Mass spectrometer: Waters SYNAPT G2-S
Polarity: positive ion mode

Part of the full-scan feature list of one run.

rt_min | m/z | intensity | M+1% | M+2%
2.32 | 165.091 | 4.2e2 | - | -
2.32 | 274.105 | 4.0e2 | - | -
2.32 | 162.112 | 4.0e2 | - | -
2.34 | 120.044 | 2.1e3 | - | -
2.34 | 172.097 | 2.1e3 | - | -
2.34 | 219.112 | 1.9e3 | - | -
2.34 | 130.086 | 1.7e3 | - | -
2.34 | 191.117 | 1.6e3 | 17 | 26
2.34 | 319.126 | 1.4e3 | - | -
2.34 | 177.054 | 1.3e3 | - | -
2.34 | 137.060 | 1.1e3 | - | -
2.34 | 233.128 | 9.9e2 | - | -
2.34 | 125.071 | 8.8e2 | - | -
2.34 | 759.218 | 8.3e2 | - | -
2.34 | 174.091 | 8.1e2 | - | -
2.34 | 146.081 | 7.8e2 | - | -
2.34 | 112.076 | 7.2e2 | - | -
2.34 | 469.075 | 7.1e2 | - | -
2.34 | 163.123 | 6.8e2 | - | -
2.34 | 240.122 | 6.8e2 | - | -
2.34 | 154.087 | 6.2e2 | - | -
2.34 | 238.107 | 5.9e2 | - | -
2.34 | 485.047 | 5.6e2 | - | -
2.34 | 184.043 | 5.2e2 | - | -
2.34 | 146.096 | 5.2e2 | - | -
2.34 | 124.039 | 5.0e2 | - | -
2.34 | 114.055 | 5.0e2 | - | -
2.34 | 180.138 | 4.9e2 | - | -
2.34 | 209.128 | 4.9e2 | - | -
2.34 | 225.123 | 4.8e2 | - | -
2.34 | 252.141 | 4.7e2 | - | -
2.34 | 331.131 | 4.4e2 | - | -
2.34 | 151.075 | 4.1e2 | - | -
2.36 | 400.267 | 1.6e3 | - | -
2.36 | 106.028 | 1.3e3 | - | -
2.36 | 100.075 | 1.1e3 | - | -
2.36 | 107.049 | 9.3e2 | - | -
2.36 | 188.091 | 7.6e2 | - | -
2.36 | 206.117 | 7.4e2 | - | -
2.36 | 137.107 | 6.3e2 | - | -
2.36 | 165.057 | 6.0e2 | - | -
2.36 | 261.123 | 5.9e2 | - | -
2.36 | 224.091 | 5.2e2 | - | -
2.36 | 158.096 | 5.1e2 | - | -
2.36 | 163.049 | 4.8e2 | - | -
2.36 | 164.037 | 4.5e2 | - | -
2.36 | 122.027 | 4.1e2 | - | -
2.36 | 219.138 | 4.1e2 | - | -
2.37 | 149.060 | 8.0e2 | - | -
2.37 | 275.089 | 4.9e2 | - | -
2.37 | 217.124 | 4.3e2 | - | -
2.39 | 165.102 | 1.4e3 | - | -
2.39 | 218.138 | 1.2e3 | - | -
2.39 | 128.070 | 9.9e2 | - | -
2.39 | 175.071 | 8.2e2 | - | -
2.39 | 240.268 | 7.0e2 | - | -
2.41 | 178.053 | 1.1e3 | - | -
2.41 | 260.185 | 8.4e2 | - | -
2.41 | 198.112 | 8.4e2 | - | -
2.41 | 171.084 | 6.2e2 | - | -
2.41 | 149.097 | 5.4e2 | - | -
2.43 | 285.047 | 9.1e2 | - | -
2.43 | 123.080 | 4.1e2 | - | -
2.43 | 449.049 | 4.1e2 | - | -
2.47 | 418.552 | 7.5e2 | - | -
2.49 | 310.549 | 5.4e2 | - | -
2.49 | 606.559 | 4.1e2 | - | -
2.49 | 578.564 | 4.1e2 | - | -
2.51 | 470.555 | 1.2e3 | - | -
2.51 | 709.066 | 5.6e2 | - | -
2.51 | 397.043 | 5.2e2 | - | -
2.51 | 766.065 | 5.2e2 | - | -
2.52 | 579.556 | 5.1e2 | - | -
2.52 | 732.059 | 5.1e2 | - | -
2.52 | 732.727 | 5.0e2 | - | -
2.52 | 580.560 | 4.9e2 | - | -
2.52 | 790.571 | 4.6e2 | - | -
2.54 | 503.048 | 1.6e3 | - | -
2.54 | 604.061 | 1.5e3 | - | -
2.54 | 550.060 | 1.3e3 | - | -
2.54 | 287.043 | 9.6e2 | - | -
2.54 | 760.217 | 7.3e2 | - | -
2.54 | 660.059 | 6.9e2 | - | -
2.54 | 740.561 | 6.7e2 | - | -
2.54 | 731.395 | 6.1e2 | - | -
2.54 | 822.394 | 5.4e2 | - | -
2.54 | 817.737 | 5.2e2 | - | -
2.54 | 365.549 | 4.9e2 | - | -
2.54 | 729.400 | 4.0e2 | - | -
2.56 | 554.054 | 2.0e3 | - | -
2.56 | 555.053 | 1.3e3 | - | -
2.56 | 474.549 | 9.5e2 | - | -
2.56 | 389.055 | 9.0e2 | - | -
2.56 | 283.049 | 8.5e2 | - | -
2.56 | 739.565 | 8.0e2 | 64 | 62
2.56 | 817.074 | 7.6e2 | - | -
2.56 | 469.558 | 7.2e2 | - | -
2.56 | 475.548 | 6.9e2 | - | -
2.56 | 366.546 | 5.3e2 | - | -
2.56 | 662.057 | 5.0e2 | - | -
